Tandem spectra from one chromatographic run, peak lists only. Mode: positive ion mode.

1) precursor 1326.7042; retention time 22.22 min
466.246/63; 554.414/40; 830.725/55; 939.375/41; 958.613/73; 1057.552/27; 1240.046/41; 1264.957/26; 1281.043/49; 1288.517/100; 1308.392/19

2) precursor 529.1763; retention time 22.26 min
155.078/6; 269.275/1; 270.336/2; 315.218/2; 316.295/1; 323.150/1; 329.182/2; 332.362/4; 335.229/1; 339.992/8; 387.330/3; 388.306/2; 403.314/2; 413.237/2; 455.294/10; 456.333/2; 472.343/2; 473.311/38; 485.447/1; 493.377/2; 510.375/6; 512.019/100; 512.776/3

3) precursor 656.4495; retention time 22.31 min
204.066/2; 259.077/34; 270.224/1; 274.079/4; 292.033/5; 363.276/1; 366.145/3; 371.343/2; 377.231/5; 390.307/1; 415.183/7; 471.158/10; 509.309/4; 527.238/13; 551.544/1; 565.353/23; 566.541/1; 569.146/2; 576.335/1; 582.084/3; 583.304/72; 586.310/1; 596.176/2; 597.077/2; 599.427/3; 600.309/6; 613.345/1; 620.557/3; 621.380/66; 622.342/2; 626.425/3; 637.589/2; 638.476/25; 639.423/100; 640.557/1; 647.923/1

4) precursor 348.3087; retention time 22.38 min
89.060/19; 90.115/3; 133.039/22; 134.110/10; 151.046/100; 152.100/46; 184.083/3; 213.170/3; 221.172/4; 222.150/8; 226.225/3; 236.167/6; 259.220/7; 260.133/13; 264.316/2; 274.218/3; 277.117/12; 278.133/34; 279.076/2; 285.282/9; 286.229/37; 288.218/7; 289.187/3; 291.240/13; 292.192/26; 293.131/5; 302.186/5; 303.313/2; 304.340/6; 306.246/3; 312.305/5; 313.287/7; 316.231/2; 320.192/4; 330.215/59; 331.210/42

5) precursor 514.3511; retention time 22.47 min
227.167/1; 244.269/1; 270.236/14; 271.244/3; 288.266/4; 304.355/1; 329.185/2; 385.193/4; 399.449/2; 400.400/1; 427.295/2; 441.234/100; 443.373/3; 444.338/2; 458.279/3; 459.230/2; 469.320/2; 478.576/1; 479.432/1; 495.513/3; 496.531/13; 497.332/47; 505.589/3

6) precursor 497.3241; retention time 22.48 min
184.077/4; 226.288/1; 270.270/3; 271.290/1; 288.326/2; 291.160/2; 298.370/1; 299.203/1; 303.202/3; 311.235/2; 341.317/1; 342.324/4; 367.206/7; 371.253/2; 381.192/5; 385.211/4; 395.302/3; 397.185/3; 409.326/1; 413.220/1; 423.190/4; 427.306/1; 439.278/2; 441.204/100; 442.230/8; 451.305/10; 452.283/1; 459.233/4; 461.206/8; 462.298/2; 465.405/2; 467.401/2; 469.316/3; 478.583/6; 479.327/65; 480.308/10

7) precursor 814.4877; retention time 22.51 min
184.044/2; 207.963/2; 265.173/1; 289.136/5; 339.270/1; 475.371/2; 493.254/4; 547.415/1; 549.321/79; 573.350/13; 603.531/1; 606.621/2; 625.382/3; 627.589/3; 628.625/7; 629.579/100; 630.505/2; 673.535/2; 674.529/2; 681.422/2; 699.380/5; 705.467/2; 714.610/3; 715.602/1; 716.670/2; 727.521/2; 741.505/2; 753.658/1; 754.607/6; 761.511/1; 778.509/2; 779.532/3; 795.621/2; 796.698/22; 797.523/98; 798.190/3

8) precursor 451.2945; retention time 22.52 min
281.127/2; 315.228/12; 339.194/2; 345.238/8; 351.204/15; 363.205/1; 381.215/9; 385.306/1; 395.257/3; 397.306/3; 415.316/100; 421.283/2; 433.281/1

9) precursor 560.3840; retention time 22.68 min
235.100/4; 243.238/5; 254.993/3; 279.229/5; 288.332/5; 291.241/6; 298.244/3; 319.289/4; 335.274/4; 343.127/24; 397.344/4; 417.284/16; 419.358/7; 427.051/3; 434.416/4; 445.395/4; 446.484/4; 459.248/10; 462.344/3; 469.261/7; 487.343/9; 489.382/6; 490.438/8; 500.425/7; 501.256/21; 504.299/12; 515.189/7; 524.420/5; 525.305/17; 530.403/3; 532.385/3; 542.347/56; 543.334/100; 545.028/4; 551.623/7; 552.544/4

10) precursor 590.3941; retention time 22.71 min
132.068/28; 133.030/1; 177.010/25; 291.225/2; 305.267/1; 335.308/1; 380.211/5; 381.283/4; 392.313/1; 442.288/1; 447.252/5; 449.350/2; 516.431/1; 530.407/3; 534.255/2; 544.440/1; 554.604/1; 555.400/4; 560.434/3; 572.410/10; 573.391/100

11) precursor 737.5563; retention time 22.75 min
184.229/5; 219.140/6; 245.176/5; 263.195/49; 397.222/5; 425.199/4; 453.297/7; 475.299/12; 481.263/8; 500.350/5; 527.420/4; 552.537/19; 562.076/5; 570.764/6; 575.258/9; 594.407/4; 601.597/9; 614.387/5; 627.272/74; 637.413/6; 639.515/31; 640.510/5; 650.240/6; 663.474/11; 667.503/12; 677.509/12; 681.452/23; 682.517/7; 691.469/8; 694.505/6; 701.504/12; 702.389/10; 707.481/11; 719.425/100; 720.446/60; 728.928/8

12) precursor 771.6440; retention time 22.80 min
184.051/2; 309.286/3; 337.256/4; 340.302/2; 364.325/2; 407.289/2; 408.307/5; 421.377/2; 433.300/3; 459.194/4; 460.289/3; 503.338/2; 504.389/2; 577.586/4; 586.534/4; 599.534/3; 622.314/2; 624.477/2; 625.497/2; 629.777/2; 630.569/4; 631.452/3; 666.575/3; 671.420/2; 673.677/13; 711.543/5; 712.563/3; 713.492/2; 726.771/2; 735.501/8; 736.593/5; 741.514/2; 753.576/34; 754.576/100; 755.776/5; 763.786/3

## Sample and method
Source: Homo sapiens
MS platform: LTQ Orbitrap Velos
Preparation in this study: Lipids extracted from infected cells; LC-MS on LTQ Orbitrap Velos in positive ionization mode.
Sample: treatment: mock infection; time: 12 h post-infection; material: cells; dose: MOI 5; strain: 2B4; method: lipidomics, positive ionization, LTQ Orbitrap Velos
Dataset: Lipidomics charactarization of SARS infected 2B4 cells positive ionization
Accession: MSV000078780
